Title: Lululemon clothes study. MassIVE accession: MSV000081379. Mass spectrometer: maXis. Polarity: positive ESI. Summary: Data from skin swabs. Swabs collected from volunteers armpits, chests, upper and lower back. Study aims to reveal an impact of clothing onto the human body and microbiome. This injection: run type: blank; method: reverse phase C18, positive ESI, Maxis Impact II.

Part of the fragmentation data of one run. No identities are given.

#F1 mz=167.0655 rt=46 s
s, over 30%: 167.068
m, 10 to 30%: 140.952,128.012,120.086,84.959,75.982
w, up to 10%: 109.887

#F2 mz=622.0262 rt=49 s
s, over 30%: 622.029,413.926
m, 10 to 30%: 540.002,477.024,436.115,416.251,415.963,393.991,352.037,348.957,332.937,312.934,312.012,308.042,289.935,285.954,283.954,269.931,228.914,225.064,206.965,204.979

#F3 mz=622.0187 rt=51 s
s, over 30%: 557.996,540.004,520.020,499.063,458.013,455.987,391.974,369.990,365.959,317.942,311.948,307.961,292.923,288.986,272.077,270.921,250.910,246.914,243.944,229.921,227.923,225.964

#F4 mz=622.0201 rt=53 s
s, over 30%: 622.028
m, 10 to 30%: 601.822,517.005,476.976,475.998,393.969,391.951,383.468,349.966,290.929,271.985,267.116,265.943,247.929,243.083,228.923,210.955,167.936
w, up to 10%: 329.975,287.944,276.947,248.908

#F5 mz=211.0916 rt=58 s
s, over 30%: 211.095,170.971
m, 10 to 30%: 199.099,195.135,195.113,195.046,193.976,174.992,152.064,140.030
w, up to 10%: 139.964

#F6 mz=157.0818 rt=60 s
s, over 30%: 157.082
m, 10 to 30%: 145.034,140.077,139.067,136.878,135.838,118.013,95.087

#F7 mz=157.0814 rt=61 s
s, over 30%: 157.083
m, 10 to 30%: 141.054

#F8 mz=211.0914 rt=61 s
s, over 30%: 211.094
m, 10 to 30%: 195.126,193.057,91.054

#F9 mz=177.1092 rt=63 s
s, over 30%: 141.090
m, 10 to 30%: 159.971,159.101,149.096,142.097,101.062,97.062,90.950
w, up to 10%: 142.941

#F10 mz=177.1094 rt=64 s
s, over 30%: 141.090,97.065
m, 10 to 30%: 177.113,160.106,159.101,146.959,142.093,141.969,128.950,101.060

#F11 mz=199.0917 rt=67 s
s, over 30%: 183.086,183.062,181.119,181.087,180.102,176.973,154.098,153.086,153.052,141.952,141.054,135.120,135.081,123.032,105.069,100.049

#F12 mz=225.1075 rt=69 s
s, over 30%: 225.107
m, 10 to 30%: 223.141,183.059,167.067,162.989,162.009,110.975

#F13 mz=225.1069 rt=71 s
s, over 30%: 225.107
m, 10 to 30%: 206.077,183.103,159.964
w, up to 10%: 208.064,206.979,121.063

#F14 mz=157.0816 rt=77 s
s, over 30%: 157.081
m, 10 to 30%: 115.059,84.960
w, up to 10%: 97.103,85.029

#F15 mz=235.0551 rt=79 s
s, over 30%: 235.058
m, 10 to 30%: 211.056,200.101,196.004,181.125,181.036,163.047,150.029
w, up to 10%: 211.954

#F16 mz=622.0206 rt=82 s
s, over 30%: 622.028,540.024
m, 10 to 30%: 475.993,455.978,417.987,411.939,395.934,393.969,373.946,351.977,311.976,290.933,287.939,254.853,249.965,248.911,247.928,229.918,221.956,212.920,208.926,164.008

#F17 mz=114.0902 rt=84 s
s, over 30%: 114.092
m, 10 to 30%: 95.009

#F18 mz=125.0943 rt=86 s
s, over 30%: 125.098,83.085
m, 10 to 30%: 109.875,107.086,107.050,97.066

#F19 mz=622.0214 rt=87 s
s, over 30%: 622.028
m, 10 to 30%: 543.193,540.008,531.684,477.916,476.011,463.027,449.175,448.922,413.971,373.973,331.951,311.938,290.006,289.953,288.929,246.912,243.947,228.974,225.920,212.976,208.950

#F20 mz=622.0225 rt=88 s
s, over 30%: 541.046,540.963,540.003,495.994,476.028,413.984,393.971,369.182,353.953,351.059,309.949,291.936,290.946,289.939,287.941,269.936,263.943,248.919,246.920,245.940,227.927,225.935

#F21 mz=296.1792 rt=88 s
s, over 30%: 183.156,183.098
m, 10 to 30%: 239.199,231.055,184.093,136.066,131.967
w, up to 10%: 274.863

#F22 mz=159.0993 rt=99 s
s, over 30%: 141.091,97.064
m, 10 to 30%: 159.098,142.100,142.083,141.962,140.954,131.976,101.058,100.083,95.087,89.940
w, up to 10%: 123.083

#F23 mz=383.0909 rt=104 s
s, over 30%: 365.255,341.016,269.138,269.027,227.125,225.121,223.094,222.140,209.131,209.079,186.038,185.044,165.977
m, 10 to 30%: 331.383,234.964,118.039

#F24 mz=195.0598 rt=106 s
s, over 30%: 195.062
m, 10 to 30%: 190.979,186.071,176.023,161.080,139.049,115.096,107.071

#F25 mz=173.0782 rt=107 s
s, over 30%: 173.080,137.059,109.066
m, 10 to 30%: 155.107,155.069,150.015,132.992,126.953,111.036

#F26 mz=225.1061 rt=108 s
s, over 30%: 225.109
m, 10 to 30%: 189.049,183.103,156.982,139.030,137.097,124.033,97.939

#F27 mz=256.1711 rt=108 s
s, over 30%: 239.150
m, 10 to 30%: 239.190,209.108,195.057,193.082,189.161,179.123,167.106,153.106,133.085,129.069,97.100
w, up to 10%: 241.874

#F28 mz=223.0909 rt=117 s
s, over 30%: 223.094
w, up to 10%: 207.120,206.092,203.061,183.100,179.045,172.119,164.066,163.073

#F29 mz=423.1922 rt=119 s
s, over 30%: 225.107,223.093
m, 10 to 30%: 414.972,387.166,264.124,246.983,241.103,226.110,224.100,223.139,223.040,222.128,183.113
w, up to 10%: 421.178,405.148,347.809,332.167,223.868,222.883,217.989

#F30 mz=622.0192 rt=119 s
s, over 30%: 622.028
m, 10 to 30%: 540.010,461.207,457.000,455.999,452.058,443.063,393.971,387.056,373.973,331.960,290.009,270.978,257.068,193.057
w, up to 10%: 527.110,425.180,368.964,295.026,265.933,250.914,225.935

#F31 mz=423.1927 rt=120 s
s, over 30%: 225.110,223.093
m, 10 to 30%: 292.086,291.082,273.076,224.090,207.069,139.038
w, up to 10%: 405.064,257.064,251.125,243.064,241.146,226.093,223.150,221.230,221.074,220.070,165.055,151.109,124.048,123.048

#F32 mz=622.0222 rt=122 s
s, over 30%: 622.027
m, 10 to 30%: 477.983,457.170,334.957,292.916,290.950
w, up to 10%: 550.121,540.009,473.182,455.987,351.970,351.006,331.958,291.937,269.942,268.003,250.907,240.068,228.968,190.968,186.944,181.117

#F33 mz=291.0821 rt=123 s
s, over 30%: 291.086,165.055,139.039,123.044
m, 10 to 30%: 207.062,147.043,140.042
w, up to 10%: 281.991,228.077,223.082,221.112,197.048,194.076,179.072,177.052,163.034,161.062,148.026,139.006,124.046,123.103,123.071

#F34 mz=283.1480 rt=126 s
s, over 30%: 283.152
m, 10 to 30%: 281.142,265.141,249.147,249.125,248.089,242.078,237.103,231.016,223.135,208.170,203.124,183.178,162.088,158.997

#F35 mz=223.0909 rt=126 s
s, over 30%: 223.092
m, 10 to 30%: 209.030,207.094,205.047,183.100,159.970,157.084,93.066

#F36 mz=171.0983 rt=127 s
s, over 30%: 171.099,155.074
m, 10 to 30%: 153.093,125.095,109.099

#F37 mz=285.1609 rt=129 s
s, over 30%: 283.152,251.170,233.012,225.106,222.155,211.050,210.068,187.069,181.084,181.052,173.105,167.131,151.063,127.011
m, 10 to 30%: 229.242

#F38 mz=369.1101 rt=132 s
s, over 30%: 369.116
m, 10 to 30%: 327.076,309.042,241.140,223.094,209.007,197.112,192.067,181.090,167.072,155.074,101.060

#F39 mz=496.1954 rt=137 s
s, over 30%: 185.080
m, 10 to 30%: 347.136,317.122,281.102,227.089,209.083,153.054,133.048,115.040
w, up to 10%: 351.054,315.088,311.111,299.109,228.087,210.086,197.080,194.055,186.083,171.057,170.056,154.063,97.031

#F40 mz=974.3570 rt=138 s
s, over 30%: 501.157,498.655,498.150,496.201,347.137,317.122,185.080
m, 10 to 30%: 737.244,608.180,499.651,499.156,497.204,479.173,333.042,282.108,259.064,228.101,227.091,209.079,186.081,185.104,133.051

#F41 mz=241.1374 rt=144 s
s, over 30%: 224.100,223.136,207.132,207.105,200.199,189.027,185.202,181.095,180.073,178.095,165.142,161.133,155.108,143.041,135.080,101.022,82.066

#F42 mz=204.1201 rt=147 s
s, over 30%: 204.122,187.096
m, 10 to 30%: 188.106,186.120,186.082,169.109,169.083,169.044,151.077,128.956,123.083,84.963
w, up to 10%: 169.900

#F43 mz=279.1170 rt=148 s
s, over 30%: 279.120,261.137,252.133,243.120,215.129,204.042,191.114,187.087,159.105,153.116,138.062,123.077,110.102,105.070
m, 10 to 30%: 257.077,243.052,233.097,218.069,207.051,197.121,185.116

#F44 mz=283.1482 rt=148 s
s, over 30%: 283.151
m, 10 to 30%: 267.120,265.141,230.157,125.093,85.022
w, up to 10%: 281.135,277.090,267.159,259.070,249.144,238.181,231.140,211.088,210.088,165.086,154.081,149.075,109.064,95.089,93.070,83.021

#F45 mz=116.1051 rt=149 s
s, over 30%: 116.108
m, 10 to 30%: 116.074

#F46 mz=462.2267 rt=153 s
s, over 30%: 335.124,265.142,247.133
m, 10 to 30%: 445.216,427.174,415.082,287.107,281.049,273.080,266.144,239.051,217.126,205.124,193.084,170.126,166.057,145.054,127.038,111.078,111.049,109.064,103.040

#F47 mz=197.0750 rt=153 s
s, over 30%: 197.079
m, 10 to 30%: 194.988,181.050,180.108,180.044,165.055,163.109,163.078,161.103,155.066,155.049,151.037,137.072
w, up to 10%: 152.041,142.095

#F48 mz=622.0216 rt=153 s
s, over 30%: 622.031,539.997
m, 10 to 30%: 532.166,460.720,452.113,375.265,365.111,349.959,325.159,323.145,298.086,297.172,288.942,287.951,283.156,267.156,265.151,246.925,245.942,242.091,225.959,205.975

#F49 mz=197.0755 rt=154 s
s, over 30%: 197.079
m, 10 to 30%: 181.085,179.104,179.070,170.105,150.095,140.049,136.120,121.026
w, up to 10%: 129.048

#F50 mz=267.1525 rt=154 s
s, over 30%: 267.154
m, 10 to 30%: 245.034,228.065,213.110,209.120,205.081,193.071,191.001,184.009,175.060,175.021,151.982,123.037,95.087,90.056
w, up to 10%: 250.082,233.039,192.073,181.119,175.118,169.091,99.048

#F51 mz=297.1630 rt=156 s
s, over 30%: 281.172,280.160,279.111,278.122,274.966,263.119,251.132,245.117,237.226,222.034,206.118,193.074,185.059,181.039,173.129,173.098,165.063,150.068,149.094,145.099,133.046,109.062

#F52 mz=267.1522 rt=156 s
s, over 30%: 267.155
m, 10 to 30%: 251.186,251.126,251.103,249.157,248.102,246.058,233.115,231.101,189.090,177.111,177.090,173.095,171.115,169.099,153.057,109.106,109.064,91.055
w, up to 10%: 226.189,207.100,169.148

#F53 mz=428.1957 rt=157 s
s, over 30%: 428.202,184.073,104.107
m, 10 to 30%: 392.108,367.989,363.104,341.148,293.131,275.193,267.149,266.112,213.037,201.009,181.090,172.103,167.108,167.055,161.065,133.031,125.098,124.993,118.078

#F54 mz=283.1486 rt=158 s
s, over 30%: 283.152,265.142
m, 10 to 30%: 281.142,276.026,267.175,264.156,247.102,231.085,225.118,205.118,205.058,174.115,173.032,170.974,167.111,165.083,147.114,137.057,131.092,121.101
w, up to 10%: 266.141

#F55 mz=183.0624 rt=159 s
s, over 30%: 183.063,156.075,155.070,123.045,95.049
m, 10 to 30%: 173.076,170.056,167.147,167.026,164.120,157.029,155.039,153.057,151.072,140.046,135.982,132.052,131.949,125.060,124.046,96.052,93.057

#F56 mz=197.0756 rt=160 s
s, over 30%: 197.079
m, 10 to 30%: 184.033,181.086,125.097
w, up to 10%: 84.062

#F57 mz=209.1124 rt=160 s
s, over 30%: 209.115,175.147,127.081
m, 10 to 30%: 193.104,192.109,191.155,121.101,119.086,99.042,95.054
w, up to 10%: 133.100

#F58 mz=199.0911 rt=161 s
s, over 30%: 199.092
m, 10 to 30%: 189.054,187.072,183.132,183.101,181.122,181.086,168.108,168.085,167.111,165.093,163.073,162.095,151.080,139.111,123.079,116.964,113.966,105.069,85.018

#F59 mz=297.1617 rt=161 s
s, over 30%: 297.163
m, 10 to 30%: 295.143,281.149,279.155,261.135,261.065,247.130,233.155,218.063,217.158,216.071,213.092,193.035,168.101,167.067,165.091,146.998,141.128,140.060,129.051,123.041,107.048

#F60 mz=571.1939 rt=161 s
s, over 30%: 343.100,181.049
m, 10 to 30%: 485.126,484.144,338.131,325.154,325.086,319.119,317.030,291.096,284.089,257.131,249.114,245.115,245.049,241.074,229.097,222.081,199.062,182.054,173.060,167.065

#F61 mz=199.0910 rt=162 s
s, over 30%: 199.095
m, 10 to 30%: 189.098,181.117,180.105,154.116,124.026
w, up to 10%: 174.976,167.106,79.053

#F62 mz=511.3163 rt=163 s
s, over 30%: 267.156
m, 10 to 30%: 268.162,266.140,265.143
w, up to 10%: 433.193,423.105,332.149,317.130,309.176,281.134,269.146,266.769,265.099,264.050,255.124,253.117,253.073,251.123,248.067,187.066,184.096,139.037

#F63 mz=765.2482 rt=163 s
s, over 30%: 765.256
m, 10 to 30%: 605.211,603.192,602.210,495.168,457.137,442.217,441.116,439.136,437.177,394.121,393.110,385.167,375.168,359.172,325.106,250.113,249.111,249.081,223.103,181.095,167.059
